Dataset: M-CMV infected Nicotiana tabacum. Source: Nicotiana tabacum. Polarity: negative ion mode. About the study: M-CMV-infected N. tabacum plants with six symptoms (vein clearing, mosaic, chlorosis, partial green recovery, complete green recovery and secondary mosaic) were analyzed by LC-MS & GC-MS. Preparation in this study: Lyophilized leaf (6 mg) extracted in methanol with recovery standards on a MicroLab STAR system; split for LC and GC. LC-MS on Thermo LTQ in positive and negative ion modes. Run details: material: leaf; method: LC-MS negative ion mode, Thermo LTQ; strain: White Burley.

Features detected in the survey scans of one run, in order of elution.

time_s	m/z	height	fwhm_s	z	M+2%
352	623.8	3.2e3	18	-	-
352	691.7	3.0e3	7	-	-
352	941.9	2.6e3	10	-	-
352	624.9	2.4e3	4	-	-
352	852.3	1.3e3	8	-	-
352	377.3	1.1e3	7	-	-
352	876.8	5.4e3	5	1	-
352	419.6	5.1e3	10	-	-
352	841.2	3.8e3	5	-	-
352	270.7	3.2e3	4	-	-
352	396.3	3.0e3	4	-	-
352	449.6	2.6e3	6	-	-
352	615.8	1.8e3	4	-	-
352	810.9	1.8e3	4	-	-
352	599.7	1.7e3	5	-	-
352	908.2	4.0e3	6	-	-
352	371.0	3.1e3	6	-	-
352	697.4	2.9e3	9	1	-
352	901.3	1.8e3	7	-	-
352	170.2	1.4e3	5	-	-
353	817.5	5.7e3	14	-	-
353	309.5	4.6e3	3	-	-
353	889.5	3.4e3	8	-	-
353	695.7	3.4e3	3	-	-
353	597.4	3.2e3	4	-	-
353	864.0	3.0e3	5	-	-
353	685.6	2.7e3	7	-	-
353	706.6	2.3e3	3	-	-
353	929.3	1.9e3	5	-	-
353	708.1	1.7e3	4	-	-
353	488.7	1.3e3	2	-	-
353	658.5	4.1e3	4	-	-
353	608.6	3.6e3	3	-	-
353	257.3	2.3e3	17	-	-
353	598.1	2.2e3	8	-	-
353	182.2	1.8e3	8	-	-
353	478.6	1.7e3	3	-	-
353	603.8	1.6e3	3	-	-
353	340.5	1.2e3	4	-	-
353	86.0	1.0e3	3	-	-
